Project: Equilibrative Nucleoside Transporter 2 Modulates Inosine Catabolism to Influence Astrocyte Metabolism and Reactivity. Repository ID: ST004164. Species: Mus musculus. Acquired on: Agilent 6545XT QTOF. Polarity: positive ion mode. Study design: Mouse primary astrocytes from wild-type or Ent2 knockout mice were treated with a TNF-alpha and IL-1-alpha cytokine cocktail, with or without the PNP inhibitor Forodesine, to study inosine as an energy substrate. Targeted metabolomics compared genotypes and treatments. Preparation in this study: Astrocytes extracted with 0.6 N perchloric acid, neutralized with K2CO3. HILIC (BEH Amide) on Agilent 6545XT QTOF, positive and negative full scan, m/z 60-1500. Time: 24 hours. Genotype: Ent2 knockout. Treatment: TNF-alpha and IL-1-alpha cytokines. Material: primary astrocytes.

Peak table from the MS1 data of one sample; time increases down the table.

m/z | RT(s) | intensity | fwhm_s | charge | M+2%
112.112 | 351 | 4.3e2 | 5 | - | -
180.904 | 351 | 4.0e2 | 3 | - | -
128.070 | 351 | 3.6e2 | 4 | - | -
109.075 | 351 | 3.1e2 | 3 | - | -
110.096 | 351 | 4.1e2 | 6 | - | -
103.955 | 351 | 3.1e2 | 3 | - | -
405.008 | 352 | 5.4e2 | 2 | - | -
712.188 | 352 | 4.4e2 | 2 | - | -
360.032 | 353 | 9.0e2 | 3 | - | -
322.076 | 353 | 6.8e2 | 2 | - | -
113.060 | 353 | 4.9e2 | 215 | - | -
344.058 | 353 | 5.0e2 | 2 | - | -
1052.948 | 354 | 3.9e2 | 4 | - | -
107.086 | 354 | 3.0e2 | 8 | - | -
1014.994 | 354 | 1.1e3 | 5 | - | -
82.998 | 354 | 5.0e2 | 8 | - | -
115.076 | 354 | 4.5e2 | 17 | - | -
1036.974 | 354 | 4.4e2 | 4 | - | -
112.051 | 354 | 3.9e2 | 4 | - | -
182.081 | 355 | 4.8e2 | 23 | - | -
153.091 | 355 | 3.9e2 | 14 | - | -
627.946 | 355 | 3.0e2 | 4 | - | -
109.051 | 356 | 5.2e2 | 13 | - | -
583.912 | 357 | 7.5e2 | 9 | - | -
530.983 | 357 | 5.6e2 | 7 | - | -
567.937 | 357 | 1.3e3 | 9 | - | -
551.964 | 357 | 5.0e2 | 10 | - | -
137.097 | 357 | 4.3e2 | 12 | - | -
183.101 | 358 | 3.1e2 | 6 | - | -
111.044 | 358 | 2.9e2 | 6 | - | -
605.893 | 358 | 3.0e2 | 5 | - | -
121.101 | 359 | 5.4e2 | 15 | - | -
130.159 | 359 | 2.9e2 | 6 | - | -
438.116 | 361 | 1.2e3 | 3 | - | -
200.095 | 361 | 4.1e2 | 5 | - | -
100.075 | 361 | 3.4e2 | 18 | - | -
121.064 | 361 | 2.7e2 | 10 | - | -
481.985 | 362 | 4.8e2 | 3 | - | -
103.086 | 362 | 4.0e2 | 9 | - | -
174.896 | 362 | 3.3e2 | 6 | - | -
979.146 | 362 | 7.8e2 | 3 | 3 | -
444.030 | 363 | 1.5e3 | 5 | - | -
734.863 | 363 | 1.2e3 | 3 | 2 | -
735.114 | 363 | 1.1e3 | 3 | - | -
152.057 | 363 | 7.2e2 | 5 | - | -
734.612 | 363 | 6.9e2 | 3 | - | -
466.012 | 363 | 4.6e2 | 4 | - | -
59.060 | 363 | 4.5e2 | 10 | - | -
110.071 | 363 | 1.2e3 | 11 | - | -
138.066 | 363 | 4.8e2 | 23 | - | -
196.877 | 364 | 5.7e2 | 9 | - | -
132.076 | 364 | 4.6e2 | 27 | - | -
109.076 | 364 | 4.1e2 | 13 | - | -
212.850 | 364 | 3.1e2 | 5 | - | -
139.050 | 365 | 3.6e2 | 12 | - | -
218.859 | 365 | 3.3e2 | 3 | - | -
112.112 | 366 | 1.5e3 | 6 | - | -
114.103 | 366 | 7.6e2 | 6 | - | -
160.901 | 366 | 4.5e2 | 8 | - | -
210.196 | 366 | 3.1e2 | 3 | - | -
176.875 | 366 | 2.8e2 | 3 | - | -
143.154 | 366 | 4.5e2 | 13 | - | -
79.054 | 366 | 3.7e2 | 15 | - | -
112.087 | 367 | 7.5e2 | 5 | - | -
133.097 | 367 | 7.5e2 | 5 | - | -
115.087 | 367 | 6.1e2 | 5 | - | -
98.060 | 367 | 6.0e2 | 6 | - | -
128.070 | 367 | 5.8e2 | 19 | - | -
640.043 | 367 | 5.1e2 | 2 | - | -
131.129 | 367 | 5.0e2 | 5 | - | -
55.054 | 367 | 4.2e2 | 20 | - | -
556.136 | 367 | 7.4e2 | 2 | - | -
127.075 | 367 | 3.7e2 | 53 | - | -
71.049 | 367 | 3.3e2 | 3 | - | -
429.240 | 367 | 3.2e2 | 5 | - | -
463.316 | 367 | 2.4e2 | 5 | - | -
114.066 | 368 | 3.7e2 | 2 | - | -
673.094 | 368 | 6.8e2 | 7 | - | -
810.134 | 368 | 4.8e2 | 3 | - | -
186.078 | 368 | 4.2e2 | 6 | - | -
689.068 | 368 | 3.2e2 | 5 | - | -
506.954 | 370 | 6.9e2 | 7 | - | -
1097.122 | 370 | 6.3e2 | 3 | - | -
935.968 | 370 | 5.5e2 | 3 | 2 | -
484.115 | 370 | 5.4e2 | 4 | - | -
263.052 | 370 | 4.5e2 | 4 | - | -
87.100 | 370 | 3.4e2 | 5 | - | -
744.079 | 370 | 8.6e2 | 3 | - | -
624.316 | 370 | 4.1e2 | 2 | - | -
111.044 | 370 | 2.9e2 | 8 | - | -
522.929 | 371 | 7.4e2 | 7 | - | -
669.075 | 371 | 3.9e2 | 4 | - | -
97.028 | 371 | 3.4e2 | 5 | - | -
115.076 | 371 | 4.7e2 | 31 | - | -
307.083 | 372 | 5.7e2 | 6 | - | -
130.050 | 372 | 5.6e2 | 7 | - | -
258.110 | 372 | 1.1e3 | 8 | - | -
84.045 | 372 | 8.3e2 | 8 | - | -
111.080 | 372 | 5.3e2 | 47 | - | -
657.121 | 372 | 3.8e2 | 7 | - | -
375.097 | 373 | 6.5e2 | 18 | - | -
131.100 | 373 | 2.5e2 | 4 | - | -
144.113 | 373 | 5.5e2 | 6 | - | -
210.196 | 373 | 3.1e2 | 9 | - | -
115.087 | 374 | 3.6e2 | 3 | - | -
544.910 | 374 | 3.5e2 | 5 | - | -
123.117 | 374 | 2.9e2 | 2 | - | -
110.071 | 375 | 1.1e3 | 39 | - | -
103.955 | 375 | 9.8e2 | 22 | - | -
90.935 | 376 | 4.0e2 | 17 | - | -
212.851 | 376 | 3.3e2 | 4 | - | -
180.904 | 376 | 4.1e2 | 55 | - | -
108.080 | 376 | 3.5e2 | 3 | - | -
263.134 | 376 | 3.3e2 | 5 | - | -
196.877 | 377 | 4.7e2 | 38 | - | -
105.954 | 377 | 4.6e2 | 17 | - | -
124.085 | 377 | 2.9e2 | 8 | - | -
122.096 | 377 | 2.6e2 | 6 | - | -
107.086 | 377 | 3.0e2 | 2 | - | -
128.126 | 378 | 2.9e2 | 8 | - | -
153.091 | 378 | 3.6e2 | 13 | - | -
172.181 | 378 | 2.8e2 | 3 | - | -
147.169 | 379 | 3.7e2 | 3 | - | -
218.859 | 379 | 3.3e2 | 10 | - | -
101.060 | 380 | 4.6e2 | 36 | - | -
82.998 | 380 | 2.9e2 | 6 | - | -
137.097 | 381 | 3.4e2 | 11 | - | -
505.971 | 381 | 9.5e2 | 4 | - | -
521.945 | 381 | 7.8e2 | 4 | - | -
429.239 | 381 | 3.3e2 | 16 | - | -
200.094 | 381 | 2.5e2 | 5 | - | -
629.242 | 382 | 5.9e2 | 5 | - | -
152.070 | 382 | 3.1e2 | 3 | - | -
130.159 | 383 | 3.8e2 | 12 | - | -
437.301 | 383 | 2.9e2 | 11 | - | -
95.024 | 384 | 5.6e2 | 8 | - | -
301.152 | 384 | 1.1e3 | 7 | - | -
142.142 | 384 | 4.1e2 | 6 | - | -
147.169 | 385 | 3.4e2 | 4 | - | -
210.196 | 385 | 2.9e2 | 4 | - | -
153.091 | 385 | 2.8e2 | 5 | - | -
139.075 | 385 | 4.0e2 | 64 | - | -
128.126 | 385 | 3.1e2 | 7 | - | -
156.149 | 386 | 8.1e2 | 93 | - | -
132.076 | 386 | 4.9e2 | 76 | - | -
90.110 | 386 | 3.6e2 | 6 | - | -
172.181 | 386 | 2.8e2 | 2 | - | -
203.223 | 386 | 8.2e2 | 5 | - | -
130.142 | 386 | 5.2e2 | 5 | - | -
109.064 | 386 | 4.6e2 | 7 | - | -
147.113 | 387 | 1.4e3 | 8 | - | -
56.049 | 387 | 3.6e2 | 12 | - | -
137.097 | 387 | 3.6e2 | 5 | - | -
101.060 | 387 | 3.5e2 | 12 | - | -
82.998 | 387 | 3.4e2 | 6 | - | -
79.054 | 388 | 4.0e2 | 34 | - | -
129.102 | 388 | 3.3e2 | 17 | - | -
108.080 | 388 | 3.0e2 | 6 | - | -
413.212 | 389 | 8.9e2 | 6 | - | -
583.932 | 389 | 5.5e2 | 6 | - | -
262.051 | 389 | 3.7e2 | 2 | - | -
545.977 | 389 | 1.2e3 | 5 | - | -
258.110 | 389 | 3.9e2 | 5 | - | -
85.065 | 389 | 3.9e2 | 11 | - | -
102.091 | 389 | 3.2e2 | 4 | - | -
567.957 | 389 | 3.1e2 | 3 | - | -
125.000 | 389 | 3.0e2 | 4 | - | -
599.906 | 389 | 2.8e2 | 2 | - | -
246.155 | 390 | 1.4e3 | 5 | - | -
561.951 | 390 | 1.0e3 | 5 | - | -
152.057 | 390 | 3.6e2 | 3 | - | -
98.975 | 390 | 1.5e3 | 130 | - | -
128.070 | 390 | 4.4e2 | 10 | - | -
112.076 | 390 | 4.2e2 | 6 | - | -
131.089 | 390 | 4.2e2 | 8 | - | -
182.079 | 391 | 5.1e2 | 20 | - | -
67.055 | 391 | 3.4e2 | 6 | - | -
144.138 | 391 | 5.0e2 | 8 | - | -
165.054 | 392 | 3.9e2 | 22 | - | -
153.091 | 392 | 2.5e2 | 5 | - | -
200.094 | 393 | 4.4e2 | 67 | - | -
109.076 | 393 | 4.4e2 | 51 | - | -
105.954 | 393 | 3.1e2 | 5 | - | -
113.046 | 394 | 4.7e2 | 13 | - | -
140.056 | 394 | 4.5e2 | 10 | - | -
429.238 | 394 | 2.8e2 | 5 | - | -
251.981 | 394 | 3.2e2 | 5 | - | -
320.217 | 396 | 6.4e2 | 10 | - | -
121.064 | 396 | 2.5e2 | 2 | - | -
100.075 | 396 | 7.1e2 | 10 | - | -
128.070 | 397 | 2.9e2 | 4 | - | -
171.149 | 397 | 1.4e3 | 7 | - | -
103.086 | 397 | 5.0e2 | 81 | - | -
90.110 | 398 | 3.9e2 | 14 | - | -
137.097 | 398 | 3.0e2 | 4 | - | -
218.859 | 398 | 2.9e2 | 2 | - | -
176.875 | 399 | 4.9e2 | 71 | - | -
128.126 | 399 | 3.6e2 | 9 | - | -
240.170 | 399 | 4.9e2 | 5 | - | -
99.099 | 400 | 5.3e2 | 91 | - | -
95.060 | 400 | 3.1e2 | 4 | - | -
246.181 | 401 | 3.3e2 | 22 | - | -
139.050 | 401 | 4.4e2 | 49 | - | -
140.126 | 402 | 3.8e2 | 12 | - | -
121.064 | 402 | 3.3e2 | 4 | - | -
129.102 | 403 | 6.5e2 | 7 | - | -
101.060 | 403 | 3.7e2 | 5 | - | -
210.196 | 404 | 3.2e2 | 5 | - | -
137.096 | 404 | 3.1e2 | 3 | - | -
122.096 | 404 | 2.9e2 | 6 | - | -
147.113 | 404 | 9.3e2 | 6 | - | -
399.346 | 404 | 4.7e2 | 162 | - | -
130.141 | 405 | 8.1e2 | 61 | - | -
155.069 | 405 | 3.6e2 | 13 | - | -
429.238 | 405 | 2.7e2 | 5 | - | -
109.064 | 406 | 4.0e2 | 4 | - | -
218.859 | 406 | 3.4e2 | 4 | - | -
123.055 | 406 | 3.0e2 | 3 | - | -
96.080 | 406 | 8.6e2 | 96 | - | -
111.080 | 406 | 4.4e2 | 11 | - | -
128.126 | 407 | 4.5e2 | 33 | - | -
130.159 | 407 | 4.4e2 | 54 | - | -
165.054 | 407 | 2.9e2 | 22 | - | -
147.168 | 408 | 6.1e2 | 62 | - | -
434.260 | 408 | 5.0e2 | 8 | - | -
115.076 | 408 | 4.9e2 | 77 | - | -
892.031 | 408 | 3.8e2 | 4 | - | -
142.142 | 409 | 4.5e2 | 62 | - | -
84.045 | 409 | 3.9e2 | 12 | - | -
112.051 | 410 | 4.2e2 | 4 | - | -
56.049 | 410 | 3.7e2 | 7 | - | -
210.196 | 410 | 2.8e2 | 8 | - | -
153.091 | 410 | 2.9e2 | 9 | - | -
125.071 | 411 | 3.7e2 | 17 | - | -
108.080 | 411 | 3.0e2 | 9 | - | -
290.206 | 412 | 3.1e2 | 4 | - | -
183.109 | 413 | 3.7e2 | 5 | - | -
55.054 | 413 | 6.0e2 | 59 | - | -
127.074 | 413 | 2.9e2 | 3 | - | -
325.160 | 415 | 5.6e2 | 6 | - | -
196.876 | 415 | 4.4e2 | 19 | - | -
310.186 | 416 | 3.9e2 | 5 | - | -
122.096 | 416 | 3.4e2 | 9 | - | -
528.250 | 416 | 3.1e2 | 6 | - | -
128.070 | 416 | 4.0e2 | 5 | - | -
153.138 | 417 | 6.4e2 | 91 | - | -
112.051 | 417 | 2.4e2 | 2 | - | -
117.102 | 418 | 1.1e3 | 6 | - | -
109.064 | 418 | 3.8e2 | 8 | - | -
140.126 | 418 | 3.6e2 | 16 | - | -
100.075 | 419 | 1.5e3 | 7 | - | -
187.143 | 419 | 8.1e2 | 8 | - | -
110.096 | 420 | 1.1e3 | 64 | - | -
262.128 | 420 | 3.4e2 | 6 | - | -
105.953 | 420 | 2.7e2 | 6 | - | -
725.002 | 420 | 3.8e2 | 2 | 3 | -
153.090 | 420 | 3.6e2 | 7 | - | -
90.110 | 421 | 5.0e2 | 25 | - | -
93.070 | 421 | 7.0e2 | 46 | - | -
82.065 | 422 | 9.8e2 | 95 | - | -
111.080 | 422 | 4.9e2 | 6 | - | -
155.069 | 422 | 3.4e2 | 4 | - | -
112.076 | 422 | 3.3e2 | 4 | - | -
124.086 | 422 | 2.8e2 | 3 | - | -
225.131 | 423 | 5.9e2 | 335 | - | -
203.222 | 424 | 1.3e3 | 58 | - | -
82.997 | 424 | 4.1e2 | 47 | - | -
79.054 | 424 | 3.5e2 | 16 | - | -
128.070 | 424 | 3.2e2 | 4 | - | -
227.186 | 425 | 5.5e2 | 28 | - | -
198.196 | 425 | 9.8e2 | 65 | - | -
113.115 | 427 | 4.8e2 | 57 | - | -
152.070 | 427 | 3.3e2 | 6 | - | -
122.096 | 427 | 3.1e2 | 4 | - | -
105.954 | 427 | 2.7e2 | 3 | - | -
244.147 | 427 | 8.5e2 | 23 | - | -
138.066 | 427 | 6.2e2 | 77 | - | -
121.064 | 427 | 3.7e2 | 4 | - | -
199.131 | 427 | 3.2e2 | 8 | - | -
221.124 | 427 | 3.0e2 | 5 | - | -
263.170 | 428 | 6.7e2 | 22 | - | -
125.071 | 428 | 3.6e2 | 21 | - | -
179.128 | 428 | 3.3e2 | 7 | - | -
95.060 | 428 | 3.2e2 | 4 | - | -
230.131 | 428 | 6.1e2 | 22 | - | -
109.075 | 428 | 4.3e2 | 29 | - | -
291.184 | 429 | 6.5e2 | 20 | - | -
176.147 | 429 | 3.6e2 | 5 | - | -
142.031 | 430 | 9.3e2 | 21 | - | -
202.179 | 430 | 5.5e2 | 100 | - | -
109.064 | 430 | 3.9e2 | 13 | - | -
137.097 | 430 | 2.7e2 | 3 | - | -
726.364 | 430 | 6.7e2 | 4 | - | -
726.221 | 430 | 6.2e2 | 4 | - | -
726.507 | 431 | 7.5e2 | 4 | - | -
847.088 | 431 | 3.5e2 | 2 | 3 | -
174.077 | 431 | 3.5e2 | 15 | - | -
847.256 | 431 | 6.1e2 | 4 | 3 | -
1016.504 | 431 | 3.5e2 | 3 | - | -
790.152 | 431 | 3.2e2 | 2 | - | -
726.650 | 432 | 8.5e2 | 4 | - | -
726.793 | 432 | 5.2e2 | 4 | - | -
153.091 | 432 | 4.3e2 | 4 | - | -
158.117 | 432 | 5.2e2 | 7 | - | -
155.069 | 432 | 3.6e2 | 10 | - | -
105.954 | 432 | 3.3e2 | 2 | - | -
359.123 | 432 | 2.9e2 | 4 | - | -
139.075 | 433 | 4.2e2 | 32 | - | -
143.154 | 433 | 5.4e2 | 85 | - | -
108.080 | 433 | 2.6e2 | 4 | - | -
122.096 | 433 | 2.6e2 | 8 | - | -
216.226 | 434 | 1.5e3 | 62 | - | -
239.113 | 434 | 5.6e2 | 11 | - | -
165.054 | 434 | 4.2e2 | 2 | - | -
172.181 | 434 | 4.1e2 | 51 | - | -
210.196 | 435 | 3.6e2 | 9 | - | -
375.097 | 436 | 4.5e2 | 23 | - | -
139.050 | 436 | 4.1e2 | 29 | - | -
140.126 | 437 | 3.0e2 | 5 | - | -
196.876 | 437 | 2.9e2 | 2 | - | -
159.168 | 439 | 1.1e3 | 73 | - | -
129.101 | 440 | 3.4e2 | 7 | - | -
100.076 | 440 | 2.7e2 | 6 | - | -
109.064 | 441 | 3.7e2 | 5 | - | -
180.998 | 441 | 2.8e2 | 8 | - | -
128.070 | 441 | 2.7e2 | 4 | - | -
153.091 | 442 | 3.7e2 | 6 | - | -
232.165 | 442 | 3.2e2 | 5 | - | -
155.069 | 443 | 2.7e2 | 12 | - | -
128.125 | 443 | 4.2e2 | 4 | - | -
105.954 | 443 | 2.7e2 | 4 | - | -
90.110 | 444 | 3.8e2 | 14 | - | -
370.252 | 445 | 6.0e2 | 11 | - | -
210.196 | 445 | 2.7e2 | 9 | - | -
160.901 | 445 | 1.3e3 | 115 | - | -
618.074 | 445 | 6.7e2 | 3 | - | -
705.938 | 445 | 4.6e2 | 3 | - | -
823.593 | 446 | 7.0e2 | 4 | - | -
706.082 | 446 | 7.0e2 | 3 | - | -
617.823 | 446 | 6.8e2 | 3 | - | -
618.198 | 446 | 6.5e2 | 3 | - | -
823.928 | 446 | 4.8e2 | 3 | - | -
823.426 | 446 | 4.3e2 | 2 | 3 | -
437.096 | 446 | 3.5e2 | 15 | - | -
359.123 | 446 | 3.0e2 | 6 | - | -
987.910 | 446 | 2.6e2 | 2 | - | -
122.096 | 446 | 2.5e2 | 6 | - | -
706.226 | 446 | 7.6e2 | 4 | - | -
617.948 | 446 | 6.8e2 | 3 | - | -
988.310 | 446 | 4.2e2 | 2 | - | -
107.086 | 446 | 3.5e2 | 10 | - | -
706.370 | 447 | 5.1e2 | 4 | - | -
988.109 | 447 | 3.8e2 | 3 | - | -
140.125 | 447 | 3.2e2 | 4 | - | -
137.097 | 447 | 2.6e2 | 3 | - | -
77.038 | 448 | 4.7e2 | 6 | - | -
79.054 | 448 | 3.2e2 | 13 | - | -
122.081 | 449 | 1.2e3 | 42 | - | -
299.207 | 450 | 5.4e2 | 7 | - | -
169.085 | 450 | 4.9e2 | 172 | - | -
84.045 | 450 | 3.3e2 | 6 | - | -
212.094 | 450 | 4.1e2 | 18 | - | -
128.125 | 451 | 3.8e2 | 6 | - | -
125.071 | 451 | 3.3e2 | 6 | - | -
176.874 | 452 | 2.7e2 | 4 | - | -
250.986 | 452 | 3.3e2 | 21 | - | -
180.997 | 453 | 3.3e2 | 3 | - | -
111.080 | 453 | 4.7e2 | 16 | - | -
359.123 | 454 | 3.9e2 | 13 | - | -
375.097 | 454 | 3.5e2 | 28 | - | -
364.202 | 454 | 3.1e2 | 3 | - | -
841.083 | 455 | 1.4e3 | 3 | 3 | -
713.503 | 455 | 1.3e3 | 5 | - | -
624.318 | 455 | 1.2e3 | 4 | - | -
1029.692 | 455 | 8.8e2 | 3 | - | -
712.787 | 455 | 8.4e2 | 4 | - | -
724.932 | 455 | 7.5e2 | 3 | - | -
716.071 | 455 | 6.8e2 | 4 | - | -
1034.691 | 455 | 6.4e2 | 3 | - | -
1013.296 | 455 | 6.3e2 | 3 | - | -
713.790 | 455 | 6.2e2 | 3 | - | -
718.498 | 455 | 5.4e2 | 3 | - | -
724.360 | 455 | 5.0e2 | 3 | - | -
725.075 | 455 | 5.0e2 | 3 | - | -
718.643 | 455 | 5.0e2 | 3 | - | -
837.913 | 455 | 4.7e2 | 3 | 3 | -
1013.094 | 455 | 4.6e2 | 3 | - | -
1026.289 | 455 | 4.3e2 | 2 | - | -
746.924 | 455 | 3.8e2 | 3 | - | -
855.409 | 455 | 3.6e2 | 2 | - | -
855.245 | 455 | 3.5e2 | 2 | - | -
875.911 | 455 | 3.3e2 | 2 | - | -
834.246 | 455 | 1.5e3 | 4 | 3 | -
624.067 | 455 | 1.4e3 | 4 | - | -
721.217 | 455 | 1.4e3 | 4 | - | -
735.928 | 455 | 1.3e3 | 3 | - | -
720.930 | 455 | 1.3e3 | 3 | - | -
858.246 | 455 | 1.3e3 | 3 | 3 | -
1005.492 | 455 | 1.2e3 | 4 | - | -
1005.693 | 455 | 1.2e3 | 4 | - | -
